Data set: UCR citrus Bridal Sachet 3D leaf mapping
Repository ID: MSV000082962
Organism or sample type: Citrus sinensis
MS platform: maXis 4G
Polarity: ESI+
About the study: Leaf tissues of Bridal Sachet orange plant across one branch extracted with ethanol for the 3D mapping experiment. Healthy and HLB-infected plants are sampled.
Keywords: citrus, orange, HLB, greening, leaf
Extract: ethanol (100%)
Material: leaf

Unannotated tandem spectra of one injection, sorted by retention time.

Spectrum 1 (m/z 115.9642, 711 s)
strong (>30%): 115.965
medium (5-30%): 74.938 105.024 110.957

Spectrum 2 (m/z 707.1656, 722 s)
strong (>30%): 707.170
medium (5-30%): 299.078
weak (<5%): 180.958 207.034 208.038 225.042 227.007 227.045 283.031 301.072 308.194 309.068 317.095 342.986 362.969 373.104 433.092 445.112 475.672 479.012 484.706 491.155 520.641 608.031 620.398 686.008 691.127

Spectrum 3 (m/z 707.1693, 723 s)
strong (>30%): 707.170
weak (<5%): 91.054 172.008 223.065 225.062 227.042 259.060 286.011 297.079 298.082 299.057 299.084 300.058 301.072 355.068 356.068 358.071 371.096 373.100 430.092 432.098 447.130 448.110 522.137 540.803 666.146 682.858 704.522

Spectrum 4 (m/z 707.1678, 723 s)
strong (>30%): 707.168
weak (<5%): 80.948 201.156 223.061 224.065 226.064 228.029 269.983 299.084 300.060 355.067 356.069 357.060 358.065 359.020 371.104 372.102 373.101 374.101 391.112 431.088 431.769 445.123 447.124 491.682 521.158 635.156 687.012

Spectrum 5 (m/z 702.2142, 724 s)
strong (>30%): 223.065 225.047 285.012 297.086 299.058 355.066 371.106 374.084 429.089 445.120
medium (5-30%): 115.029 149.069 168.052 226.038 229.085 265.018 269.011 281.049 300.061 338.117 356.068 358.962 359.027 373.081 389.103 429.136 442.900 447.120

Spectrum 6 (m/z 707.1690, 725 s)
strong (>30%): 707.169
weak (<5%): 165.054 195.142 216.000 225.107 226.973 242.846 244.846 253.103 273.187 297.094 299.085 323.220 326.908 355.700 356.073 357.089 357.690 371.100 371.872 373.092 375.075 429.069 446.130 489.774 546.929 646.612 705.487

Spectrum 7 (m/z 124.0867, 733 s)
strong (>30%): 124.087
medium (5-30%): 123.093 123.961 124.036
weak (<5%): 123.064

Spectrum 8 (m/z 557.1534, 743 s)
strong (>30%): 557.152
medium (5-30%): 123.049 208.029 227.030 265.277 442.729 554.071 555.280
weak (<5%): 104.997 162.062 184.886 198.025 253.927 357.081 371.088 372.131 373.088 385.915 441.297 445.127 447.106 449.116 510.002 550.969

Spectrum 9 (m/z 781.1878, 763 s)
strong (>30%): 781.188
weak (<5%): 157.087 161.030 168.038 193.984 225.041 226.040 285.011 286.006 299.064 356.072 357.094 371.106 371.890 372.101 373.105 374.109 389.116 429.083 430.092 430.451 445.117 447.114 493.976 498.984 653.497 724.957 743.194

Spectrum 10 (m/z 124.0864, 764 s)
strong (>30%): 124.087
weak (<5%): 83.061

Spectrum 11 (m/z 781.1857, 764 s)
strong (>30%): 781.186
medium (5-30%): 299.059 355.069 356.072
weak (<5%): 223.060 223.078 225.044 226.044 266.993 268.977 281.052 283.047 285.011 286.011 287.006 357.066 359.034 371.107 372.096 373.097 430.090 442.693 446.121 447.115 448.093 506.096 753.581 764.728

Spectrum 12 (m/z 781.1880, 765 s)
strong (>30%): 781.187
weak (<5%): 118.967 147.066 184.983 208.032 215.995 223.060 225.039 225.060 285.011 286.988 297.093 299.060 300.058 344.986 355.068 357.065 361.065 372.100 373.098 380.907 429.079 431.140 445.117 447.126 504.099 732.449 768.155

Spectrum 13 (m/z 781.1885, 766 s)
strong (>30%): 781.186
medium (5-30%): 87.978 115.084 171.006 180.039 192.007 192.902 208.019 210.005 227.130 267.033 284.799 287.009 338.107 344.032 346.017 358.902 361.030 364.046 371.116 372.106 374.095 452.966 467.730 494.840 503.099 693.977 779.503

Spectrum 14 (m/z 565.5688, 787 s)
strong (>30%): 282.280 283.281 310.312 565.571
medium (5-30%): 281.300 282.240 284.281 299.301 300.304 309.326 311.315 329.352
weak (<5%): 205.013 214.016 232.112 263.121 282.331 289.867 326.985 327.271 327.340 439.078 545.020

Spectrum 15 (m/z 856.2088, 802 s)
strong (>30%): 856.204
medium (5-30%): 223.064 299.061 355.065 356.075 357.067 358.082 371.101 372.099 373.096 375.102 447.124 521.143
weak (<5%): 207.032 236.044 241.107 287.010 288.007 297.093 300.063 342.995 359.066 374.079 432.102 445.117 505.115 526.735 852.246

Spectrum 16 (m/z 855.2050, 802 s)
strong (>30%): 855.202
medium (5-30%): 223.068 285.009 299.058 355.068 356.071 357.064 359.027 371.101 372.106 373.099 445.117 446.120
weak (<5%): 167.056 190.900 209.007 225.041 267.004 283.032 287.003 298.084 300.060 301.054 303.018 429.086 430.091 447.120 505.113

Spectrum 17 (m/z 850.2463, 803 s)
strong (>30%): 225.038 285.008 299.059 355.066 359.023 371.103 372.100 445.120
medium (5-30%): 149.043 167.055 223.064 227.025 266.998 268.982 281.047 283.027 300.070 301.051 356.063 357.066 361.023 373.105 415.029 429.090 430.089 446.118 503.104 808.004

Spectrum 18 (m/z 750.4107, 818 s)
strong (>30%): 709.382 710.382 711.385
medium (5-30%): 219.059 331.142 387.208 471.149 693.342 694.356 710.470 712.392
weak (<5%): 175.112 219.087 219.123 315.057 317.049 329.124 333.068 335.059 371.175 472.154 488.190 585.267 653.320 695.343 711.464 713.385

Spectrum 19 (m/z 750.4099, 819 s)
strong (>30%): 709.382 710.388 711.381
medium (5-30%): 653.314 693.355 694.356 695.358 712.387
weak (<5%): 147.116 220.096 272.082 331.143 333.059 335.074 487.184 490.187 506.208 709.282 710.330 713.395

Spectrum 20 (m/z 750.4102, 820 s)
strong (>30%): 709.383 710.386 711.382
medium (5-30%): 471.147 521.222 653.301 693.353 712.391
weak (<5%): 220.099 269.096 301.019 332.150 333.067 387.204 631.439 694.356 695.351 713.387 750.409

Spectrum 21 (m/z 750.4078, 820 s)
strong (>30%): 709.382 710.386 711.379
medium (5-30%): 693.346 712.388
weak (<5%): 219.091 331.147 431.120 694.355 695.346

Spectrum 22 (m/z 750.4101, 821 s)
strong (>30%): 709.383 710.388 711.382
medium (5-30%): 693.346 712.383
weak (<5%): 694.361 695.363

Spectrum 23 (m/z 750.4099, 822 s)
strong (>30%): 709.378 710.384 711.383
medium (5-30%): 693.354 694.347 712.378 713.385
weak (<5%): 219.094 387.208 653.316 695.352 750.411

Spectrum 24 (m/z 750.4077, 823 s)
strong (>30%): 709.381 710.382 711.380
medium (5-30%): 693.354 712.382
weak (<5%): 387.206 653.305 655.316 694.353 695.347 750.408

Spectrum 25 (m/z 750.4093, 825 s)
strong (>30%): 709.380 710.385 711.385
medium (5-30%): 695.351 712.384 713.386
weak (<5%): 331.151 693.368 696.362

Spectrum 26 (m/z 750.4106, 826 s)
strong (>30%): 709.380 710.387 711.379
medium (5-30%): 332.146 333.070 427.102 471.168 473.152 653.323 693.346 694.346 695.355 711.467 712.380 713.389
weak (<5%): 147.128 154.021 162.091 167.087 173.990 315.057 317.037 637.285 655.302 712.430

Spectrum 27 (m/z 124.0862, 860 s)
strong (>30%): 124.087
weak (<5%): 83.062

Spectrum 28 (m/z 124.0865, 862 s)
strong (>30%): 124.087
weak (<5%): 105.962

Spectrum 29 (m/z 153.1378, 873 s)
strong (>30%): 153.136
medium (5-30%): 111.065 112.085 123.969 133.015
weak (<5%): 125.104

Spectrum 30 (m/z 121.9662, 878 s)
strong (>30%): 121.966
medium (5-30%): 122.098
weak (<5%): 122.082

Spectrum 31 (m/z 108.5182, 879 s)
strong (>30%): 98.015
medium (5-30%): 98.949

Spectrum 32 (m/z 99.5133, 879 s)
strong (>30%): 88.005 97.011
medium (5-30%): 74.941 90.004 98.007
weak (<5%): 89.951 92.949 97.058 97.123

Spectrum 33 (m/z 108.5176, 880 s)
strong (>30%): 98.014
medium (5-30%): 87.006 99.941 100.014

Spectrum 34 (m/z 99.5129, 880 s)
strong (>30%): 88.006 97.010
medium (5-30%): 89.002 91.990 98.008
weak (<5%): 79.001 89.950

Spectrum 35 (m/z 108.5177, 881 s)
strong (>30%): 87.011 97.013 98.014
medium (5-30%): 81.998 85.005 88.006

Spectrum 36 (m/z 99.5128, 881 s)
strong (>30%): 97.011
medium (5-30%): 83.995 87.004 88.009 89.004 96.009 96.033 98.009

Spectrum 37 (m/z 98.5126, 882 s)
strong (>30%): 78.003 87.006 96.011
medium (5-30%): 79.000 86.009 90.945 96.107 97.010
weak (<5%): 92.947

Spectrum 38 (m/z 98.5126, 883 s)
strong (>30%): 87.005 96.010
medium (5-30%): 78.000 88.005 88.026 90.947 94.091 95.014 96.936 97.008
weak (<5%): 86.006 94.996

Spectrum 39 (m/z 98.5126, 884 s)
strong (>30%): 87.005 96.010
medium (5-30%): 78.005 86.007 90.949 96.118 97.010
weak (<5%): 87.996 88.951 89.001 90.019 95.011

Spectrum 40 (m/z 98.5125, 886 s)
strong (>30%): 87.004 96.011
medium (5-30%): 88.004 88.026 88.056 90.948 97.010
weak (<5%): 89.891 96.079

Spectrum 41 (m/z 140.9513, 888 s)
strong (>30%): 140.950
medium (5-30%): 82.028 84.960 90.946 96.971 97.965 98.982 100.948 106.942 107.995 108.957 111.949 112.950 116.938 116.987 117.943 118.944 119.950 128.951 131.976 133.980

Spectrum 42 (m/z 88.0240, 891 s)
strong (>30%): 78.001 85.008 86.010
medium (5-30%): 77.003

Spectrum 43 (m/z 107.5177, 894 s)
strong (>30%): 77.002 86.006 86.988 87.007 105.015
medium (5-30%): 88.933 96.007

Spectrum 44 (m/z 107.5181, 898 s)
strong (>30%): 87.006
medium (5-30%): 78.004 86.007 90.947 96.011 99.948
weak (<5%): 88.954 98.018 105.016

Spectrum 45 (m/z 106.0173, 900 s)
strong (>30%): 87.006
medium (5-30%): 77.003 78.003 88.006 88.934 94.009 96.010 97.011 97.957 99.948 100.944
weak (<5%): 89.941 90.948 95.014 97.943 97.993

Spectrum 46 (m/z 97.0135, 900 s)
strong (>30%): 87.005
medium (5-30%): 78.001 82.996 85.008 86.008 90.948
weak (<5%): 81.939 82.940

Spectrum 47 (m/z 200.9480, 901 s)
strong (>30%): 118.943 128.951 136.954 146.961 158.961 159.970 177.957 195.964
medium (5-30%): 75.951 89.969 106.949 113.988 115.959 117.944 125.965 129.951 135.940 141.957 145.951 149.977 153.955 154.963 156.987 158.011 159.946 176.969 177.979 179.000

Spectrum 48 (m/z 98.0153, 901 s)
strong (>30%): 87.005 96.009
medium (5-30%): 77.999 88.005 90.949
